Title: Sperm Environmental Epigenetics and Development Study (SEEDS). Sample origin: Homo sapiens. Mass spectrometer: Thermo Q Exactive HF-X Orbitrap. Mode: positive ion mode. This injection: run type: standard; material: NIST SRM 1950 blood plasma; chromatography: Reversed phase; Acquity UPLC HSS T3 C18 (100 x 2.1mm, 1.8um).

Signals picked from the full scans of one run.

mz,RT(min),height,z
91.9564,14.87,3.3e5,-
179.1045,14.87,3.0e5,-
773.8803,14.87,2.6e5,-
113.0598,14.87,2.2e5,-
263.1979,14.90,6.4e5,-
311.2943,14.90,5.2e5,-
241.2161,14.90,3.5e5,-
277.2163,14.92,4.0e6,-
237.1097,14.92,3.1e5,-
127.1231,14.92,2.7e5,-
121.0649,14.92,2.5e5,-
152.9855,14.95,2.4e5,-
347.2190,14.98,3.4e5,-
121.9873,15.00,8.6e6,-
774.3809,15.00,2.8e5,-
179.0680,15.00,2.8e5,-
123.9783,15.00,2.7e5,-
199.1693,15.03,8.6e6,-
249.1821,15.03,9.5e5,-
758.3672,15.03,8.5e5,-
223.1304,15.03,3.3e5,-
127.0755,15.03,3.3e5,-
227.0060,15.03,3.1e5,-
213.0148,15.03,2.9e5,-
195.0629,15.03,2.9e5,-
518.3244,15.06,8.6e6,-
290.6389,15.06,5.6e6,-
397.2923,15.06,2.3e6,-
413.2510,15.06,1.2e6,-
267.2291,15.06,5.8e5,-
166.9816,15.06,4.4e5,-
105.0700,15.06,3.7e5,-
93.0700,15.06,3.4e5,-
75.0998,15.06,2.5e5,-
307.2241,15.08,1.6e6,-
149.0160,15.08,4.2e5,-
129.1024,15.08,2.8e5,-
282.2038,15.08,2.4e5,-
321.2399,15.11,4.9e6,1
297.2424,15.11,9.9e5,-
281.2476,15.11,9.6e5,-
756.8692,15.11,4.6e5,-
197.1150,15.11,2.8e5,-
136.0734,15.11,2.7e5,-
319.2242,15.13,4.7e6,1
311.2192,15.13,1.8e6,-
307.2605,15.13,5.9e5,-
185.0785,15.13,5.5e5,-
154.1227,15.13,3.2e5,-
157.0252,15.13,2.9e5,-
130.0337,15.13,2.4e5,-
283.2243,15.16,3.1e6,-
400.3786,15.16,1.9e6,-
199.0578,15.16,3.1e5,-
187.9821,15.16,2.9e5,-
154.9648,15.16,2.6e5,-
125.0390,15.16,2.4e5,-
255.2318,15.19,7.1e5,-
80.9479,15.21,2.6e6,-
759.8639,15.21,1.7e6,-
487.2670,15.21,1.4e6,-
166.9807,15.21,5.0e5,-
447.2744,15.21,3.8e5,-
160.1333,15.21,2.7e5,-
112.1121,15.21,2.6e5,-
166.0093,15.21,2.3e5,-
173.0785,15.24,2.8e6,-
228.2322,15.24,1.3e6,-
758.8663,15.24,1.3e6,-
307.2242,15.24,1.2e6,-
353.2661,15.24,5.7e5,-
128.1071,15.24,2.9e5,-
227.0060,15.24,2.8e5,-
184.0734,15.27,9.8e6,-
240.0994,15.27,2.2e6,-
757.8671,15.27,8.5e5,-
463.2668,15.27,6.6e5,-
118.1248,15.27,5.5e5,-
598.8909,15.27,3.6e5,-
174.1279,15.27,3.5e5,-
308.9722,15.27,3.3e5,-
361.2348,15.27,2.6e5,-
167.1066,15.27,2.4e5,-
291.6468,15.29,9.2e6,-
283.2242,15.29,2.7e6,-
439.2666,15.29,2.3e6,-
349.2348,15.29,6.7e5,-
180.9804,15.29,4.1e5,-
177.0212,15.29,3.9e5,-
118.1252,15.29,3.2e5,-
236.0715,15.29,3.0e5,-
176.1282,15.29,2.9e5,-
79.0213,15.29,2.6e5,-
364.9626,15.29,2.6e5,-
482.3243,15.32,7.1e6,-
201.1097,15.32,3.9e5,-
213.0065,15.32,3.6e5,-
253.1409,15.32,2.6e5,-
163.0754,15.32,2.4e5,-
327.2503,15.34,1.8e6,-
156.9987,15.34,3.4e5,-
190.9795,15.34,3.1e5,-
202.0068,15.34,2.5e5,-
128.9639,15.34,2.5e5,-
331.2242,15.37,2.8e6,-
337.2346,15.37,1.8e6,-
172.9789,15.37,1.1e6,-
121.0649,15.37,4.9e5,-
760.3641,15.39,1.5e6,2
759.3666,15.39,8.5e5,-
375.2504,15.42,2.1e6,-
228.2322,15.42,2.0e6,-
313.2736,15.42,1.6e6,-
299.2579,15.42,7.2e5,-
300.6330,15.44,9.9e6,-
299.6329,15.44,8.1e6,2
130.0845,15.44,5.5e6,-
301.6307,15.44,3.7e6,-
142.0863,15.44,2.9e5,-
526.2931,15.47,7.0e6,-
419.2768,15.47,2.4e6,-
309.2397,15.47,1.1e6,-
269.2473,15.47,5.8e5,-
761.8625,15.47,4.0e5,-
321.2399,15.49,5.0e6,-
240.0995,15.49,3.6e6,-
463.3030,15.49,1.5e6,-
263.2369,15.49,1.4e6,-
98.9842,15.49,1.3e6,-
124.9999,15.49,1.2e6,-
245.2263,15.49,3.4e5,-
508.3405,15.51,3.8e6,-
95.0856,15.51,1.9e6,-
287.2368,15.51,8.8e5,-
363.2503,15.51,5.2e5,-
297.2399,15.54,4.0e6,-
323.2555,15.54,3.5e6,-
283.2630,15.54,1.2e6,-
87.0818,15.54,3.7e5,-
164.9901,15.54,3.4e5,-
118.1251,15.54,2.9e5,-
119.0856,15.56,9.1e6,-
449.2897,15.56,6.6e6,1
91.0543,15.56,3.3e6,-
123.0992,15.56,4.5e5,-
155.9559,15.56,4.0e5,-
85.0648,15.56,2.6e5,-
513.2826,15.58,6.2e6,-
107.0492,15.58,3.4e6,-
473.2897,15.58,1.5e6,-
172.9788,15.58,1.0e6,-
149.0598,15.58,5.1e5,-
233.0696,15.58,3.8e5,-
168.9858,15.58,3.3e5,-
180.9803,15.58,3.1e5,-
189.9802,15.58,3.1e5,-
150.1126,15.58,2.9e5,-
227.0059,15.58,2.8e5,-
114.0551,15.58,2.5e5,-
321.2396,15.61,7.9e6,1
133.0346,15.61,6.0e6,-
135.0329,15.61,1.2e6,-
548.5041,15.61,4.4e5,-
190.9780,15.61,3.4e5,-
106.9638,15.61,3.4e5,-
221.0116,15.61,3.4e5,-
389.2678,15.63,6.2e6,-
375.2503,15.63,4.1e6,-
431.2791,15.63,3.0e6,-
467.3003,15.63,2.3e6,-
313.1426,15.63,9.9e5,-
295.2603,15.63,4.9e5,-
291.6460,15.68,6.5e6,-
308.6593,15.68,3.7e6,-
240.0994,15.68,1.5e6,-
239.2368,15.68,1.3e6,-
544.3378,15.70,5.8e6,1
297.2398,15.70,5.5e6,-
301.1418,15.70,3.3e6,-
313.2734,15.70,1.6e6,-
761.3644,15.70,5.6e5,-
127.0754,15.70,3.1e5,-
97.0285,15.73,2.6e6,-
237.2212,15.73,1.9e6,-
505.3500,15.73,1.2e6,-
145.0496,15.73,4.5e5,-
122.9295,15.73,2.8e5,-
515.2985,15.75,1.0e6,-
139.0762,15.75,4.2e5,-
570.3558,15.78,9.1e6,-
383.2790,15.78,4.5e6,-
107.0492,15.78,3.1e6,-
436.3269,15.78,2.4e6,-
521.2258,15.78,1.8e6,-
127.0391,15.78,1.1e6,-
271.2630,15.78,1.0e6,-
503.2529,15.78,7.9e5,-
519.2250,15.78,6.3e5,-
523.2209,15.78,6.2e5,-
85.0284,15.78,5.8e5,-
166.9883,15.78,5.7e5,-
548.5040,15.78,4.2e5,-
757.3692,15.78,3.8e5,-
156.9987,15.78,2.8e5,-
129.1023,15.78,2.8e5,-
475.4147,15.80,3.9e5,-
141.0773,15.80,2.7e5,-
161.0295,15.80,2.5e5,-
433.2940,15.83,7.0e5,-
349.1830,15.83,3.3e5,-
179.0679,15.83,3.0e5,-
290.6385,15.85,8.3e6,-
288.1424,15.85,5.1e6,-
290.1398,15.85,3.4e6,-
184.0734,15.85,2.7e6,-
240.0994,15.85,2.1e6,-
475.3052,15.85,5.1e5,-
491.2980,15.88,5.2e6,1
451.3054,15.88,3.3e6,1
299.2579,15.88,1.5e6,-
227.0059,15.88,2.8e5,-
449.2873,15.90,6.4e6,-
356.2065,15.90,3.5e5,-
109.0761,15.90,3.4e5,-
99.0417,15.90,3.1e5,-
209.0107,15.90,2.7e5,-
425.2872,15.93,2.0e6,-
429.2610,15.93,1.2e6,-
171.1380,15.93,8.1e5,-
287.2367,15.95,8.8e6,-
507.3659,15.95,2.0e6,-
469.3041,15.95,8.5e5,-
309.2396,15.95,4.7e5,-
166.9816,15.95,4.4e5,-
652.5153,15.97,3.9e6,-
95.0855,15.97,3.7e6,-
91.0543,15.97,3.3e6,-
532.3376,15.97,3.1e6,1
121.1012,15.97,2.0e6,-
81.0699,15.97,1.7e6,-
123.1169,15.97,1.5e6,-
105.0699,15.97,1.5e6,-
94.0413,15.97,1.3e6,-
133.1013,15.97,1.3e6,-
149.1326,15.97,1.3e6,-
135.1169,15.97,1.2e6,-
109.0649,15.97,7.3e5,-
281.2475,15.97,6.9e5,-
756.8691,15.97,4.9e5,-
391.2841,16.00,2.0e6,-
119.0856,16.00,1.5e6,-
309.2760,16.00,8.2e5,-
337.2346,16.00,8.2e5,-
135.0329,16.00,6.9e5,-
148.0969,16.00,4.9e5,-
163.1118,16.00,4.5e5,-
213.0065,16.00,3.6e5,-
88.9684,16.00,3.5e5,-
129.1023,16.00,3.4e5,-
166.9889,16.00,3.4e5,-
409.2946,16.02,3.8e6,-
415.2816,16.02,2.8e6,-
393.2996,16.02,8.1e5,-
153.0578,16.02,6.4e5,-
162.9070,16.02,3.9e5,-
319.2240,16.02,3.5e5,-
167.1062,16.02,3.3e5,-
119.9798,16.02,2.7e5,-
427.3039,16.04,8.5e6,-
365.2659,16.04,2.2e6,-
461.3235,16.04,1.8e6,-
305.2447,16.04,1.3e6,-
533.3813,16.04,8.7e5,-
307.2240,16.04,4.5e5,-
477.3204,16.04,4.3e5,-
323.2556,16.04,4.1e5,-
378.3340,16.07,3.3e6,-
489.3550,16.07,2.7e6,1
553.4594,16.07,2.5e6,1
311.2553,16.07,2.5e6,-
195.0992,16.07,1.4e6,-
455.2979,16.07,1.3e6,-
517.3138,16.07,1.2e6,-
209.1147,16.07,4.9e5,-
414.2696,16.07,4.6e5,-
109.0761,16.07,4.0e5,-
136.1122,16.07,3.7e5,-
128.1071,16.07,3.2e5,-
506.3607,16.09,5.0e6,-
335.2553,16.09,3.3e6,-
155.0679,16.09,4.1e5,-
157.0252,16.09,3.7e5,-
240.1650,16.09,3.5e5,-
184.0734,16.12,3.8e6,-
154.9557,16.12,3.5e6,-
96.0420,16.12,2.9e6,-
417.2975,16.12,8.7e5,-
323.2920,16.12,6.3e5,-
195.0628,16.12,4.1e5,-
427.2817,16.14,7.9e6,-
475.3393,16.14,8.2e5,-
223.1302,16.14,4.0e5,-
282.2788,16.17,9.7e6,-
530.3579,16.17,1.6e6,-
94.0413,16.17,1.5e6,-
93.0699,16.17,1.5e6,-
515.3712,16.17,1.4e6,-
181.0495,16.17,1.3e6,-
531.3659,16.17,9.2e5,-
419.3149,16.17,5.1e5,-
154.1227,16.17,3.7e5,-
431.2087,16.19,8.0e6,-
81.0699,16.19,5.9e6,-
464.3133,16.19,5.8e6,-
123.1168,16.19,5.1e6,-
137.1325,16.19,3.5e6,-
491.3722,16.19,1.8e6,-
156.0996,16.19,1.6e6,-
83.0855,16.19,1.4e6,-
493.3134,16.19,1.3e6,-
513.3551,16.19,1.1e6,-
107.0855,16.19,9.8e5,-
316.2838,16.19,7.7e5,-
327.0074,16.19,4.7e5,-
114.0550,16.19,3.9e5,-
339.2891,16.21,4.6e6,-
451.3029,16.23,3.0e6,-
251.0423,16.23,3.0e5,-
184.0734,16.26,3.6e6,-
191.9826,16.26,3.0e5,-
146.1177,16.28,3.2e5,-
138.1278,16.28,3.1e5,-
221.1536,16.30,1.3e6,-
235.1693,16.30,9.2e5,-
167.1059,16.30,5.0e5,-
247.2420,16.33,4.7e6,-
463.3394,16.33,2.9e6,-
94.8187,16.33,2.7e6,-
467.3133,16.33,1.5e6,-
135.1169,16.33,1.4e6,-
121.1013,16.33,1.3e6,-
367.1937,16.33,9.8e5,-
419.3135,16.33,7.9e5,-
283.2630,16.33,6.8e5,-
125.0962,16.33,5.4e5,-
272.2946,16.33,2.9e5,-
281.2475,16.35,4.4e6,-
156.0996,16.35,3.0e6,-
351.2202,16.35,2.8e6,-
489.3552,16.35,2.2e6,-
411.3101,16.35,2.1e6,-
443.3131,16.35,1.5e6,-
559.3972,16.35,1.2e6,-
464.3583,16.35,1.1e6,-
97.0285,16.35,8.6e5,-
756.8688,16.35,4.0e5,-
251.1252,16.35,3.6e5,-
144.9952,16.35,2.7e5,-
325.2710,16.38,1.8e6,-
172.9789,16.38,4.0e5,-
233.0784,16.38,3.4e5,-
128.1071,16.38,3.4e5,-
313.1433,16.38,3.0e5,-
550.6289,16.40,2.2e6,-
487.3395,16.43,1.5e6,-
477.3551,16.43,6.9e5,-
150.9689,16.43,5.4e5,-
120.9947,16.43,4.2e5,-
308.9721,16.45,4.0e5,-
179.9827,16.45,3.8e5,-
160.1333,16.45,3.8e5,-
328.9783,16.45,3.2e5,-
445.3290,16.48,1.8e6,-
125.0574,16.48,6.4e5,-
166.9806,16.48,6.3e5,-
220.0141,16.48,4.7e5,-
190.9795,16.48,4.2e5,-
156.9984,16.48,3.8e5,-
157.9878,16.48,3.5e5,-
91.0948,16.48,3.5e5,-
88.9684,16.48,3.4e5,-
158.9957,16.48,3.0e5,-
563.4287,16.50,6.6e6,1
263.2368,16.50,3.0e6,-
83.0216,16.50,4.6e5,-
433.3287,16.50,4.5e5,-
101.0032,16.50,4.2e5,-
99.0417,16.50,3.2e5,-
255.1200,16.50,2.8e5,-
469.3289,16.53,9.5e6,1
223.1692,16.53,5.2e6,-
154.9557,16.53,3.3e6,-
80.9479,16.53,2.9e6,-
447.3459,16.53,2.4e6,1
82.9449,16.53,1.0e6,-
533.3812,16.53,4.7e5,-
90.0550,16.53,3.4e5,-
316.2846,16.53,3.2e5,-
174.1278,16.53,3.2e5,-
179.1043,16.53,3.2e5,-
